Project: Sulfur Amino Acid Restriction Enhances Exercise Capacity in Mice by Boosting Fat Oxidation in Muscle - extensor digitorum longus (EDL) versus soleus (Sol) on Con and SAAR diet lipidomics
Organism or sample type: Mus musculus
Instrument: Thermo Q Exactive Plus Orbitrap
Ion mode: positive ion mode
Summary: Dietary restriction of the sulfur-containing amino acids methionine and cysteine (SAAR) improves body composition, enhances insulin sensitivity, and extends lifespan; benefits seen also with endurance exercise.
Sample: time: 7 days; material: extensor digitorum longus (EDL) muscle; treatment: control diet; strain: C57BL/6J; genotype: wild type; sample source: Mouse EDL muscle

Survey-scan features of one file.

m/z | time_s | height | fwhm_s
828.698 | 1104 | 9.3e5 | 8
556.530 | 1104 | 8.7e5 | 10
727.578 | 1104 | 6.6e5 | 8
832.738 | 1104 | 3.2e5 | 13
844.737 | 1105 | 5.5e5 | 14
774.660 | 1105 | 4.6e5 | 22
942.811 | 1105 | 3.6e5 | 50
600.556 | 1107 | 1.3e6 | 17
300.232 | 1107 | 7.0e5 | 10
970.843 | 1107 | 6.0e5 | 17
724.645 | 1107 | 5.1e5 | 14
255.210 | 1107 | 3.4e5 | 13
437.272 | 1107 | 3.4e5 | 176
269.226 | 1107 | 3.2e5 | 10
888.765 | 1108 | 2.7e6 | 18
988.788 | 1108 | 1.0e6 | 10
974.772 | 1108 | 4.4e5 | 8
960.822 | 1109 | 1.2e6 | 13
901.683 | 1109 | 8.9e5 | 10
832.883 | 1109 | 5.7e5 | 11
451.487 | 1109 | 5.6e5 | 13
314.247 | 1109 | 5.2e5 | 10
920.826 | 1109 | 4.3e5 | 38
468.514 | 1109 | 4.1e5 | 8
712.644 | 1111 | 2.7e6 | 11
914.780 | 1111 | 2.6e6 | 18
748.827 | 1111 | 7.5e5 | 24
870.754 | 1111 | 6.0e5 | 11
892.723 | 1111 | 5.5e5 | 14
833.605 | 1111 | 5.5e5 | 7
550.592 | 1111 | 3.2e5 | 7
750.660 | 1112 | 1.3e6 | 13
654.603 | 1112 | 5.6e5 | 10
607.493 | 1114 | 1.1e6 | 8
776.677 | 1114 | 1.1e6 | 14
540.535 | 1114 | 7.3e5 | 10
894.810 | 1114 | 6.0e5 | 28
946.843 | 1114 | 3.6e5 | 38
614.571 | 1114 | 3.2e5 | 21
572.540 | 1115 | 2.9e6 | 13
465.502 | 1115 | 6.8e5 | 20
891.696 | 1116 | 2.0e6 | 10
591.440 | 1116 | 8.7e5 | 10
598.576 | 1116 | 8.2e5 | 10
833.584 | 1116 | 7.5e5 | 11
918.740 | 1116 | 6.3e5 | 17
643.485 | 1116 | 6.1e5 | 21
763.603 | 1116 | 5.9e5 | 7
968.911 | 1116 | 5.3e5 | 10
808.738 | 1116 | 4.9e5 | 11
699.534 | 1116 | 4.6e5 | 11
555.513 | 1116 | 4.5e5 | 15
910.727 | 1116 | 4.4e5 | 13
482.529 | 1116 | 4.1e5 | 17
387.252 | 1116 | 3.6e5 | 8
581.550 | 1116 | 3.5e5 | 7
951.882 | 1116 | 3.2e5 | 8
854.701 | 1118 | 2.4e6 | 10
884.712 | 1118 | 1.9e6 | 8
853.680 | 1118 | 1.8e6 | 11
713.550 | 1118 | 1.7e6 | 10
645.487 | 1118 | 1.6e6 | 10
603.440 | 1118 | 1.6e6 | 10
467.315 | 1118 | 1.5e6 | 10
577.425 | 1118 | 1.3e6 | 10
509.362 | 1118 | 1.1e6 | 10
826.668 | 1118 | 1.1e6 | 11
828.685 | 1118 | 9.6e5 | 8
813.393 | 1118 | 9.0e5 | 10
671.502 | 1118 | 8.4e5 | 11
777.616 | 1118 | 7.4e5 | 10
523.378 | 1118 | 6.8e5 | 10
936.742 | 1118 | 6.1e5 | 10
702.649 | 1118 | 5.8e5 | 11
619.638 | 1118 | 5.4e5 | 34
263.127 | 1118 | 5.4e5 | 10
922.730 | 1118 | 5.3e5 | 8
739.566 | 1118 | 5.0e5 | 8
545.507 | 1118 | 4.8e5 | 10
251.127 | 1118 | 4.1e5 | 10
477.445 | 1118 | 4.0e5 | 8
463.429 | 1118 | 3.9e5 | 7
395.366 | 1118 | 3.6e5 | 6
549.394 | 1118 | 3.2e5 | 7
617.456 | 1118 | 3.2e5 | 10
631.471 | 1118 | 3.2e5 | 7
495.346 | 1118 | 3.1e5 | 7
535.378 | 1119 | 1.4e6 | 10
455.315 | 1119 | 9.7e5 | 10
399.252 | 1119 | 9.4e5 | 10
441.299 | 1119 | 8.9e5 | 10
926.721 | 1119 | 7.7e5 | 10
659.503 | 1119 | 7.5e5 | 8
811.910 | 1119 | 6.9e5 | 11
373.237 | 1119 | 5.3e5 | 10
507.346 | 1119 | 4.7e5 | 8
940.738 | 1119 | 4.5e5 | 8
259.242 | 1119 | 4.3e5 | 10
612.592 | 1119 | 4.2e5 | 8
599.555 | 1119 | 4.2e5 | 10
